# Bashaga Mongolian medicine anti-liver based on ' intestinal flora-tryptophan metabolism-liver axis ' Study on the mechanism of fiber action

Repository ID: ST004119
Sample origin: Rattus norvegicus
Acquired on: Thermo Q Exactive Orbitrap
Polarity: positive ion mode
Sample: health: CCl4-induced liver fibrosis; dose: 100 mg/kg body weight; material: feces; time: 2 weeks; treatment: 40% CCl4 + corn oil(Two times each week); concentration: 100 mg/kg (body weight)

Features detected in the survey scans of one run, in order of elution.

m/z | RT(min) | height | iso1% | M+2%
503.3365 | 6.24 | 2.7e5 | - | -
385.2376 | 6.24 | 2.2e5 | - | -
461.3624 | 6.24 | 2.2e5 | - | -
177.1638 | 6.27 | 2.1e6 | - | -
333.1669 | 6.27 | 1.7e6 | - | -
317.2473 | 6.27 | 1.4e6 | - | -
441.3721 | 6.27 | 1.3e6 | 32 | -
475.3395 | 6.27 | 1.2e6 | 29 | -
237.1120 | 6.27 | 1.2e6 | - | -
255.1224 | 6.27 | 1.2e6 | - | -
399.3257 | 6.27 | 1.0e6 | 30 | -
524.3706 | 6.27 | 9.8e5 | - | -
133.1012 | 6.27 | 8.8e5 | - | -
256.2996 | 6.27 | 8.2e5 | - | -
423.3616 | 6.27 | 8.0e5 | - | -
203.1794 | 6.27 | 7.6e5 | - | -
261.1847 | 6.27 | 7.3e5 | - | -
248.1482 | 6.27 | 7.1e5 | - | -
207.1743 | 6.27 | 6.8e5 | - | -
231.1742 | 6.27 | 6.2e5 | - | -
173.1325 | 6.27 | 6.0e5 | - | -
149.1325 | 6.27 | 5.9e5 | - | -
219.1742 | 6.27 | 5.8e5 | - | -
193.1587 | 6.27 | 5.7e5 | - | -
245.1533 | 6.27 | 5.4e5 | - | -
369.2611 | 6.27 | 5.4e5 | - | -
229.1949 | 6.27 | 5.4e5 | - | -
191.1793 | 6.27 | 5.2e5 | - | -
716.3680 | 6.27 | 4.3e5 | - | -
515.3349 | 6.27 | 4.1e5 | - | -
217.1951 | 6.27 | 3.9e5 | - | -
389.3199 | 6.27 | 3.8e5 | - | -
642.3685 | 6.27 | 3.5e5 | - | -
529.2714 | 6.27 | 3.3e5 | - | -
393.3143 | 6.27 | 3.2e5 | - | -
265.1796 | 6.27 | 2.9e5 | - | -
397.3463 | 6.27 | 2.9e5 | - | -
319.6843 | 6.27 | 2.8e5 | - | -
199.9878 | 6.27 | 2.8e5 | - | -
277.1432 | 6.27 | 2.5e5 | - | -
535.3245 | 6.27 | 2.3e5 | - | -
514.3581 | 6.27 | 2.3e5 | - | -
517.3136 | 6.27 | 2.1e5 | - | -
459.3829 | 6.27 | 2.0e5 | - | -
259.2054 | 6.27 | 2.0e5 | - | -
473.2885 | 6.27 | 1.9e5 | - | -
153.0546 | 6.27 | 1.8e5 | - | -
163.1117 | 6.27 | 1.8e5 | - | -
171.1168 | 6.27 | 1.7e5 | - | -
191.1431 | 6.27 | 1.7e5 | - | -
293.2473 | 6.27 | 1.6e5 | - | -
273.1846 | 6.27 | 1.6e5 | - | -
488.3167 | 6.31 | 2.4e6 | 35 | -
418.3309 | 6.31 | 2.1e6 | 34 | -
466.3349 | 6.31 | 2.0e6 | 36 | -
321.2574 | 6.31 | 1.1e6 | 25 | -
135.1169 | 6.31 | 1.1e6 | - | -
175.1481 | 6.31 | 1.1e6 | - | -
239.1428 | 6.31 | 1.0e6 | - | -
215.1793 | 6.31 | 1.0e6 | 16 | -
209.1172 | 6.31 | 8.9e5 | - | -
147.1168 | 6.31 | 8.8e5 | - | -
247.1692 | 6.31 | 8.3e5 | - | -
249.1846 | 6.31 | 7.6e5 | - | -
201.1637 | 6.31 | 7.1e5 | - | -
408.2506 | 6.31 | 6.7e5 | 31 | -
293.1745 | 6.31 | 6.5e5 | - | -
395.3306 | 6.31 | 6.3e5 | - | -
411.3254 | 6.31 | 6.2e5 | - | -
207.1380 | 6.31 | 5.7e5 | - | -
311.2575 | 6.31 | 5.7e5 | - | -
121.1014 | 6.31 | 5.7e5 | - | -
429.3363 | 6.31 | 5.0e5 | - | -
531.2725 | 6.31 | 4.9e5 | - | -
417.3362 | 6.31 | 4.3e5 | - | -
163.1481 | 6.31 | 4.0e5 | - | -
333.2633 | 6.31 | 3.4e5 | - | -
237.1848 | 6.31 | 3.1e5 | - | -
243.1742 | 6.31 | 3.1e5 | - | -
490.2461 | 6.31 | 2.9e5 | - | -
219.1378 | 6.31 | 2.4e5 | - | -
839.5093 | 6.31 | 2.4e5 | - | -
150.0267 | 6.31 | 2.3e5 | - | -
447.2720 | 6.31 | 2.3e5 | - | -
481.3288 | 6.31 | 2.3e5 | - | -
498.3057 | 6.31 | 2.2e5 | - | -
177.1273 | 6.31 | 2.1e5 | - | -
491.2985 | 6.31 | 1.8e5 | - | -
561.3396 | 6.31 | 1.7e5 | - | -
136.0216 | 6.31 | 1.6e5 | - | -
495.3295 | 6.31 | 1.6e5 | - | -
527.3343 | 6.31 | 1.6e5 | - | -
679.4379 | 6.31 | 1.6e5 | - | -
435.3248 | 6.35 | 8.9e5 | - | -
550.4098 | 6.35 | 8.3e5 | - | -
532.3678 | 6.35 | 6.9e5 | - | -
401.2318 | 6.35 | 6.4e5 | - | -
448.2431 | 6.35 | 6.1e5 | - | -
266.2840 | 6.35 | 5.8e5 | - | -
205.1586 | 6.35 | 5.5e5 | - | -
410.2169 | 6.35 | 4.2e5 | - | -
441.2244 | 6.35 | 4.1e5 | - | -
233.1897 | 6.35 | 2.5e5 | - | -
270.2789 | 6.35 | 2.0e5 | - | -
499.3036 | 6.35 | 1.9e5 | - | -
345.2421 | 6.35 | 1.7e5 | - | -
111.0394 | 6.38 | 1.5e6 | - | -
335.2577 | 6.38 | 1.4e6 | - | -
328.3208 | 6.38 | 4.5e5 | - | -
110.5220 | 6.38 | 4.2e5 | - | -
344.3158 | 6.38 | 3.2e5 | - | -
417.2997 | 6.38 | 2.7e5 | - | -
503.3706 | 6.38 | 2.6e5 | - | -
446.3345 | 6.38 | 1.8e5 | - | -
469.3310 | 6.42 | 1.8e6 | 32 | -
387.1925 | 6.42 | 8.3e5 | - | -
358.2943 | 6.42 | 7.8e5 | - | -
272.2945 | 6.42 | 6.9e5 | - | -
325.2524 | 6.42 | 5.6e5 | - | -
598.3369 | 6.42 | 5.4e5 | - | -
361.2736 | 6.42 | 5.3e5 | - | -
112.5198 | 6.42 | 2.7e5 | - | -
399.2892 | 6.42 | 2.5e5 | - | -
337.2521 | 6.45 | 1.3e6 | - | -
575.4889 | 6.45 | 1.1e6 | 40 | -
427.3205 | 6.45 | 1.1e6 | 35 | -
498.2433 | 6.45 | 8.6e5 | - | -
505.4109 | 6.45 | 7.3e5 | - | -
449.3348 | 6.45 | 7.0e5 | - | -
407.3021 | 6.45 | 5.8e5 | - | -
298.3103 | 6.45 | 5.6e5 | - | -
528.3164 | 6.45 | 4.6e5 | - | -
289.1796 | 6.45 | 4.4e5 | - | -
414.2153 | 6.45 | 3.9e5 | - | -
102.5359 | 6.45 | 3.7e5 | - | -
438.2616 | 6.45 | 2.9e5 | - | -
370.2948 | 6.45 | 2.6e5 | - | -
305.2474 | 6.45 | 2.4e5 | - | -
486.3218 | 6.45 | 2.1e5 | - | -
112.9671 | 6.45 | 1.8e5 | - | -
201.2339 | 6.45 | 1.6e5 | - | -
452.4207 | 6.49 | 1.6e6 | 26 | -
582.3423 | 6.49 | 1.1e6 | 48 | -
616.4259 | 6.49 | 8.8e5 | 31 | -
497.3236 | 6.49 | 6.9e5 | - | -
346.3314 | 6.49 | 5.1e5 | - | -
580.3264 | 6.49 | 3.6e5 | - | -
323.2576 | 6.49 | 2.5e5 | - | -
323.2215 | 6.53 | 2.1e6 | - | -
146.0600 | 6.53 | 8.3e5 | - | -
162.0549 | 6.53 | 6.9e5 | - | -
305.2109 | 6.53 | 5.8e5 | - | -
208.0604 | 6.53 | 5.0e5 | - | -
272.2405 | 6.53 | 4.3e5 | - | -
620.3182 | 6.53 | 3.1e5 | - | -
190.0499 | 6.53 | 2.8e5 | - | -
161.0961 | 6.53 | 2.7e5 | - | -
432.2378 | 6.56 | 2.0e6 | 28 | -
119.0858 | 6.56 | 1.4e6 | 13 | -
374.3626 | 6.56 | 1.2e6 | - | -
281.1382 | 6.56 | 6.5e5 | - | -
457.2542 | 6.56 | 4.5e5 | - | -
453.1672 | 6.56 | 4.2e5 | - | -
615.3635 | 6.56 | 3.4e5 | - | -
397.2011 | 6.56 | 3.1e5 | - | -
353.3523 | 6.56 | 2.5e5 | - | -
401.3053 | 6.56 | 2.1e5 | - | -
479.2362 | 6.56 | 1.7e5 | - | -
518.3241 | 6.56 | 1.7e5 | - | -
460.2690 | 6.60 | 1.6e6 | 34 | -
337.2348 | 6.60 | 1.1e6 | 20 | -
319.1902 | 6.60 | 5.8e5 | - | -
446.2536 | 6.60 | 5.1e5 | - | -
165.0911 | 6.60 | 3.6e5 | - | -
434.3365 | 6.60 | 1.6e5 | - | -
390.3210 | 6.63 | 9.8e5 | - | -
499.3395 | 6.63 | 6.7e5 | - | -
200.2280 | 6.63 | 3.7e5 | - | -
533.2924 | 6.63 | 2.7e5 | - | -
700.5129 | 6.63 | 1.7e5 | - | -
371.2580 | 6.67 | 1.2e6 | 28 | -
389.2684 | 6.67 | 8.5e5 | - | -
448.3244 | 6.67 | 8.3e5 | - | -
281.2950 | 6.67 | 4.8e5 | - | -
411.2891 | 6.67 | 4.6e5 | - | -
445.3044 | 6.67 | 4.3e5 | - | -
268.2997 | 6.67 | 3.4e5 | - | -
403.2472 | 6.67 | 1.9e5 | - | -
429.1178 | 6.67 | 1.7e5 | - | -
295.1903 | 6.71 | 9.3e5 | - | -
399.3256 | 6.71 | 8.8e5 | - | -
630.4052 | 6.71 | 8.5e5 | 32 | -
449.3265 | 6.71 | 4.8e5 | - | -
488.3175 | 6.71 | 3.9e5 | - | -
599.3915 | 6.71 | 3.9e5 | - | -
417.3358 | 6.71 | 3.8e5 | - | -
112.5199 | 6.71 | 3.0e5 | - | -
242.2840 | 6.71 | 2.6e5 | - | -
410.2664 | 6.71 | 2.5e5 | - | -
315.2317 | 6.71 | 2.4e5 | - | -
